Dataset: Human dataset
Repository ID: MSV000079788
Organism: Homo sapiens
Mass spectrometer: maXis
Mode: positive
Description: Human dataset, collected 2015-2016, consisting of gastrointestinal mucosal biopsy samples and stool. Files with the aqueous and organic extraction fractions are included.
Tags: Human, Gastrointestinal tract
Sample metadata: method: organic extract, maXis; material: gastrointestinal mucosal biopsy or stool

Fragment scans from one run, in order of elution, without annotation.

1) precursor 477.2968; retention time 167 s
127.083:10 129.101:16 130.083:13 147.109:16 155.078:66 183.149:8 187.066:17 197.123:9 199.176:100 200.179:10 211.141:8 215.134:12 218.144:25 219.148:7 227.171:42 228.172:8 243.126:14 256.123:19 284.118:96 285.121:16 300.150:13 307.670:17 327.162:8 331.228:14 369.205:25 397.199:29 440.243:13 468.238:13

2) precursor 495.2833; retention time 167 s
110.069:23 120.078:100 129.099:98 130.095:22 132.078:30 136.074:62 139.070:22 155.114:25 159.085:40 169.097:23 173.125:53 175.116:40 186.120:32 202.081:35 204.127:29 215.133:26 219.145:58 227.096:25 227.128:23 229.148:30 233.161:29 243.130:26 247.137:27 254.109:26 284.118:31 286.133:22 348.187:37 428.254:42

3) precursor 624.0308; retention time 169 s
393.968:3 455.985:2 475.991:3 477.987:4 540.004:11 558.014:4 622.028:100 624.031:2

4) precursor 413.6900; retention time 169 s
110.072:32 120.078:40 129.066:19 157.127:23 159.090:30 169.131:30 172.115:21 173.075:18 177.078:18 187.107:25 197.084:32 200.088:35 217.136:23 218.138:25 229.083:20 235.104:19 237.105:19 257.160:19 264.116:40 283.110:23 286.150:22 326.154:18 350.156:19 362.175:100 362.680:49 378.169:29 384.117:20 413.684:41

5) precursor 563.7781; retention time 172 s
110.070:16 120.079:23 129.102:22 147.113:10 162.091:11 168.098:10 173.088:14 175.122:17 185.093:12 185.123:11 202.081:11 207.111:100 208.112:12 214.119:10 230.075:16 235.107:29 249.156:14 250.158:10 267.155:12 269.118:12 277.116:11 287.133:15 304.161:11 319.118:10 329.147:14 343.159:11 434.197:10 451.229:10

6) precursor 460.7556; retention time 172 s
102.052:7 103.053:7 107.056:6 110.069:12 120.080:25 129.101:41 136.077:21 138.064:6 138.089:7 141.102:13 148.113:7 155.083:8 156.099:8 157.103:7 166.086:8 172.985:6 183.106:13 187.143:6 197.125:7 199.177:8 201.122:100 202.125:8 235.116:6 237.122:8 242.184:20 263.134:7 327.165:6 445.301:7

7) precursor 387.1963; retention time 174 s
99.080:9 110.072:13 114.089:13 121.064:8 123.041:19 130.089:8 140.042:11 153.020:9 153.089:8 169.139:8 179.104:15 181.083:46 183.061:75 184.062:10 184.118:9 195.098:29 195.149:10 197.081:15 197.111:12 205.091:9 221.114:13 223.083:10 227.073:9 255.117:100 256.120:29 294.085:8 302.834:9 387.196:28

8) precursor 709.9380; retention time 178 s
129.101:21 147.112:11 167.080:10 186.122:21 212.101:59 214.117:100 215.118:17 226.155:9 244.164:66 297.187:12 299.171:9 299.203:25 325.184:39 326.189:10 327.199:10 357.246:16 412.252:10 422.245:10 453.246:16 524.281:21 525.286:10 546.840:14 547.336:24 603.885:10 623.346:14 624.355:9 637.355:9 640.436:9

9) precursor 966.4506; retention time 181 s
183.086:19 187.117:18 200.074:25 201.093:47 244.129:100 245.132:21 286.132:17 296.153:92 297.157:18 313.142:20 314.159:41 325.139:20 342.127:20 357.197:42 385.188:54 453.178:20 470.264:29 513.228:31 524.207:18 569.319:17 623.259:18 640.345:16 708.302:21 726.309:46 736.328:21 839.374:27 849.395:23 966.448:29

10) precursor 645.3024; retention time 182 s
147.091:17 173.102:16 183.086:16 184.081:16 200.074:24 201.094:28 212.072:72 214.087:18 242.115:12 244.129:100 280.123:12 284.154:15 296.153:36 297.112:21 299.127:22 313.140:15 314.141:12 314.159:16 325.138:23 357.198:22 412.194:15 453.180:14 524.205:18 526.223:11 546.763:12 623.257:12 627.255:12 640.342:15

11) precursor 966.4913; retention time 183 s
173.111:17 183.093:24 200.082:18 201.103:29 244.140:100 245.141:18 296.166:74 297.166:17 313.154:16 314.172:44 325.153:16 357.212:39 385.202:44 414.190:20 453.198:17 470.281:23 513.249:30 524.229:22 526.241:17 609.272:17 623.288:26 627.277:18 708.329:16 726.336:36 736.353:21 839.414:23 849.429:18 966.486:32

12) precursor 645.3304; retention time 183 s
129.089:39 147.097:30 173.112:31 183.093:22 184.089:28 200.081:20 201.101:26 212.080:91 226.131:22 243.083:23 244.140:100 284.166:34 296.164:63 297.123:46 299.140:36 313.153:23 325.118:30 325.152:36 342.138:21 357.214:30 385.206:24 453.198:30 507.202:23 546.785:22 609.271:27 623.284:33 627.277:23 641.380:21

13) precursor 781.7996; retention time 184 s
147.112:19 167.074:20 184.103:23 186.116:24 199.174:39 212.097:46 214.109:20 227.166:31 244.159:100 245.159:24 325.176:29 412.246:21 453.229:26 491.292:20 513.302:28 519.799:45 520.795:19 524.265:31 526.288:23 546.825:24 569.327:20 603.363:24 612.386:31 623.331:21 725.467:27 736.418:28 737.403:23 768.475:23

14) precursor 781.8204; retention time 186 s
129.103:45 152.053:23 184.071:25 186.084:22 199.177:59 200.100:22 200.180:22 211.150:27 212.099:46 212.134:23 214.116:25 227.172:35 244.164:100 297.195:22 325.186:53 357.247:33 412.284:30 453.242:29 491.308:26 526.298:38 527.293:25 546.840:27 555.352:29 555.856:28 623.346:27 707.471:25 725.484:23 736.439:30

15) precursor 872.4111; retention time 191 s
104.052:14 127.086:27 143.116:36 171.111:12 175.089:29 175.118:31 203.084:59 246.089:17 260.105:100 261.106:20 274.155:11 302.151:20 304.161:22 315.109:8 333.120:13 345.194:78 346.198:16 373.188:47 374.187:11 428.228:19 451.229:25 504.230:10 564.310:30 565.312:9 679.336:11 793.377:24 794.382:13 872.411:11

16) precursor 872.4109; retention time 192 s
104.053:17 120.079:21 127.086:22 143.117:25 161.072:14 171.113:14 175.089:58 175.116:26 203.082:30 204.084:15 260.104:100 262.097:13 302.148:17 304.162:15 329.126:15 333.119:15 345.192:81 346.198:14 347.189:17 373.187:43 428.234:15 435.163:16 451.230:31 504.232:21 564.319:23 762.860:14 793.378:25 794.387:13

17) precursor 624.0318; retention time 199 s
331.952:2 393.969:4 413.975:2 415.970:2 455.985:3 475.992:3 477.987:5 540.004:13 558.014:4 622.029:100 624.031:2

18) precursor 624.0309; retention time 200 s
393.969:3 413.975:2 455.986:3 475.991:3 477.988:5 540.004:13 558.015:4 622.029:100 624.031:2

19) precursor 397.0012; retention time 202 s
95.044:5 105.068:5 115.959:11 130.018:13 133.969:11 156.053:8 167.040:6 167.105:6 168.057:9 169.061:28 191.099:6 193.960:5 195.143:6 204.031:65 205.035:16 206.029:20 206.200:6 207.037:11 220.025:100 221.029:12 222.021:19 222.981:6 241.062:9 243.943:6 267.991:16 295.983:6 312.935:5 331.953:8

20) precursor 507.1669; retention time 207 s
105.070:13 133.064:81 134.067:14 145.031:7 189.021:75 190.023:8 198.022:6 207.031:78 208.036:8 225.042:100 229.065:5 243.052:50 244.053:11 245.054:9 282.069:21 283.071:13 285.051:6 298.056:5 300.080:11 336.095:5 339.089:20 339.121:6 340.088:9 357.099:28 372.066:6 375.110:41 376.117:12 377.167:5

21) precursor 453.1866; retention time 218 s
123.039:10 138.054:9 139.013:11 147.110:10 155.090:10 178.097:9 196.153:10 201.128:11 219.015:9 237.085:11 237.142:12 264.028:10 269.942:9 295.122:10 310.096:11 319.112:13 325.081:11 327.805:9 335.811:10 337.054:10 339.874:10 341.110:15 341.236:12 349.959:10 377.218:9 395.237:10 411.162:11 453.187:100

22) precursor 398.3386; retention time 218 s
86.051:6 113.970:6 114.089:7 115.959:18 116.975:6 133.063:12 139.006:7 151.980:11 166.009:6 173.048:6 181.914:6 182.056:7 193.083:9 193.144:8 224.935:6 229.041:10 263.127:7 266.936:6 275.196:6 285.157:6 285.887:10 309.949:9 326.985:6 346.998:6 353.945:7 365.820:6 375.969:7 398.339:100

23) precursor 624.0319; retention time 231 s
393.969:3 455.985:3 475.992:3 477.988:4 540.004:13 558.016:4 622.028:100 624.032:2

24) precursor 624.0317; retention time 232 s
393.968:4 415.969:2 455.985:3 475.992:3 477.988:4 540.004:12 558.014:4 622.028:100 624.032:2

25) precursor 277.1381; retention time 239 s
105.067:11 107.084:9 109.061:10 117.071:12 123.049:9 124.076:10 136.918:10 144.073:9 145.024:12 149.021:24 161.081:9 169.082:10 176.051:9 179.084:9 185.130:10 187.107:10 189.089:13 198.043:11 207.103:12 214.070:10 223.100:11 229.078:9 239.028:9 244.762:10 250.115:12 260.116:10 275.101:11 277.137:100

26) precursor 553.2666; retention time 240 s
111.078:7 133.955:7 137.092:6 155.039:6 173.078:6 187.156:6 189.086:6 197.043:7 240.092:5 255.129:30 256.136:15 277.134:12 281.044:6 281.148:6 283.131:6 287.122:6 296.161:7 299.031:5 299.119:100 300.122:26 301.130:10 311.107:7 335.185:6 366.109:8 447.951:6 463.257:6 468.291:6 531.974:7

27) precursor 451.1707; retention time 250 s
103.004:7 114.093:8 116.063:8 118.089:8 129.071:8 129.103:8 133.065:34 134.067:27 167.933:7 170.989:8 175.073:8 179.107:8 179.906:7 209.110:8 245.085:8 279.055:8 293.134:9 310.209:8 315.214:8 317.076:7 317.098:7 319.197:7 323.220:10 335.225:9 336.142:7 354.133:8 359.235:18 451.169:100

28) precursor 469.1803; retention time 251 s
129.056:8 133.064:12 137.056:7 150.998:7 157.024:9 159.947:8 173.064:8 184.073:7 193.124:7 194.048:7 199.042:8 202.019:8 215.065:11 218.131:9 237.089:9 237.110:8 237.141:12 258.023:8 295.129:7 314.156:8 319.116:19 320.114:8 330.266:8 335.178:8 337.211:7 351.195:7 354.238:7 469.181:100

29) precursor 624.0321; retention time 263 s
331.950:2 393.969:3 413.976:2 455.986:2 475.991:3 477.987:5 540.005:12 558.014:4 622.028:100 624.031:2

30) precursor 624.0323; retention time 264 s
393.969:3 455.984:3 475.992:3 477.987:5 540.004:13 558.013:4 622.028:100 624.032:2

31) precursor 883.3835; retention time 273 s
138.068:6 176.893:7 272.978:7 297.133:11 304.209:7 313.948:7 332.222:7 431.322:8 444.093:7 453.187:100 454.192:15 455.185:7 472.119:8 473.113:8 529.062:7 553.174:10 555.196:7 569.056:7 575.085:7 591.793:8 605.307:7 609.211:7 623.041:8 642.738:7 684.008:7 764.370:7 800.183:9 856.899:7

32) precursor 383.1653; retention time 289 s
100.995:10 123.041:9 147.114:13 149.038:10 158.102:9 159.016:11 161.000:9 161.131:9 175.015:100 175.060:9 179.014:9 195.138:11 198.893:9 202.883:11 226.976:9 227.051:12 231.078:32 243.057:10 256.995:9 269.016:9 275.064:30 279.111:10 288.929:9 301.204:10 322.173:10 331.129:66 337.197:10 363.027:9

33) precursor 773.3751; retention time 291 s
175.014:8 231.077:4 275.067:5 331.129:100 332.133:17 333.134:3 387.191:84 388.194:16 389.197:3

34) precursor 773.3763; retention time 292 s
135.086:2 175.014:11 227.043:2 231.075:7 275.068:8 276.064:3 331.128:100 332.130:19 333.134:4 387.192:63 388.195:20 389.195:2 406.168:2 409.167:3 437.193:3 438.188:2

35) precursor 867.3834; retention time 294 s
110.074:2 181.780:3 203.021:3 258.138:2 295.176:2 402.075:2 437.005:3 437.192:39 438.191:7 451.167:4 453.107:2 453.165:100 453.304:3 454.168:22 454.242:2 455.167:13 455.288:2 456.170:3 456.685:3 457.007:3 457.773:2 467.019:2 472.693:2 499.223:3 516.247:2 622.550:3 674.672:3 700.382:3

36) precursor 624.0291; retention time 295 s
393.967:3 415.968:2 455.983:2 475.990:2 477.986:5 540.002:12 558.012:4 622.026:100 624.029:2

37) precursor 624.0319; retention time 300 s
393.970:4 413.975:2 455.986:3 475.992:4 477.987:5 540.003:12 558.014:4 622.028:100 624.031:2

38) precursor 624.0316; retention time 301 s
393.969:4 413.975:2 415.970:2 455.985:3 475.991:3 477.987:5 540.003:11 558.014:5 622.028:100 624.031:2

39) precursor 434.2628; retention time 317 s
102.071:37 107.093:44 119.086:96 121.096:41 129.103:37 134.073:40 135.079:100 155.995:37 156.077:38 159.975:40 180.931:39 185.018:41 188.970:39 215.182:39 233.120:37 237.147:39 257.005:49 287.121:45 291.096:41 298.062:47 303.119:75 305.219:49 313.204:39 316.108:44 337.121:48 386.099:37 389.111:37 418.169:39

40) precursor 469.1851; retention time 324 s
104.105:6 175.115:6 178.153:5 183.061:6 184.071:7 201.097:6 204.892:5 205.083:6 209.082:7 231.122:7 233.045:6 234.144:6 246.063:6 260.134:7 276.134:6 301.128:7 314.185:7 337.139:5 361.102:6 385.917:6 398.770:6 400.213:5 409.169:11 414.494:6 439.381:6 448.120:6 451.320:6 469.186:100

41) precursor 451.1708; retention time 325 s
97.071:6 129.112:7 134.926:6 137.052:6 140.068:6 141.022:6 149.131:8 155.010:6 165.033:6 205.035:6 220.082:6 228.176:6 237.139:6 257.965:6 264.174:7 265.205:6 280.262:10 282.278:7 294.931:6 311.255:15 318.086:6 318.125:6 328.948:7 339.176:6 354.197:6 379.132:6 417.141:6 451.171:100

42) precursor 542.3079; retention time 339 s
104.104:34 105.107:3 146.977:32 184.068:7 319.186:2 337.196:2 337.264:15 338.266:4 439.205:3 473.184:4 483.236:100 484.238:25 485.242:4 502.316:4 542.306:16

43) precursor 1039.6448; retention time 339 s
104.104:10 184.068:20 502.315:5 520.327:100 521.329:26 522.331:4 1039.645:10

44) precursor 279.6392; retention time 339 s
104.105:29 112.988:32 118.917:33 124.996:20 126.002:5 130.998:10 136.927:60 139.027:11 149.018:6 154.938:18 158.034:6 162.942:54 163.008:6 166.058:24 167.038:5 172.945:7 180.952:32 184.068:100 185.072:8 190.956:5 192.950:12 198.963:11 207.999:8 210.961:8 216.972:6 222.019:5 228.973:9 240.095:7

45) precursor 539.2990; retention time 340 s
104.104:42 105.107:3 146.977:22 162.941:3 184.069:7 240.092:3 337.193:6 337.264:19 338.267:2 359.246:2 439.212:3 443.243:2 455.172:4 473.183:10 483.235:100 484.239:11 502.315:9 503.322:4 509.761:3 539.298:4

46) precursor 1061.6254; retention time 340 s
104.104:35 105.106:2 184.068:4 483.236:36 484.239:10 485.245:3 520.325:7 534.340:3 539.299:2 542.307:100 543.310:27 544.313:4 1061.624:11

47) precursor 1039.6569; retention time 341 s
104.106:15 184.071:31 185.071:2 483.242:4 502.319:7 520.332:100 521.334:31 522.337:5 542.313:7 543.317:2 623.426:2 1039.654:9

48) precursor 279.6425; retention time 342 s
104.104:58 105.067:11 112.989:20 118.919:30 119.086:10 121.022:11 124.998:21 134.994:10 135.926:11 136.928:79 139.033:11 149.022:40 153.070:10 154.941:19 158.001:10 159.047:13 160.985:10 162.943:30 163.017:16 167.098:10 172.949:26 180.952:30 184.070:100 192.951:15 200.991:10 208.927:10 210.916:10 254.989:13

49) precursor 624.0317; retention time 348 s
331.952:2 393.969:4 455.984:3 475.991:3 477.988:6 540.005:12 558.014:5 622.028:100 624.031:2

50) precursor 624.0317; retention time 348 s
331.952:2 393.970:4 413.976:2 455.986:3 475.993:4 477.988:5 540.004:13 558.015:4 622.029:100 624.032:3

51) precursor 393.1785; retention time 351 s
123.114:5 139.077:5 149.018:5 153.020:5 155.011:9 156.015:6 166.066:5 168.098:6 175.018:5 179.001:5 187.106:4 195.155:4 200.140:5 206.081:6 207.164:6 233.151:6 237.025:5 240.049:5 257.111:7 269.101:5 276.987:6 290.995:4 295.167:7 329.955:6 335.262:6 351.758:4 357.929:6 393.177:100
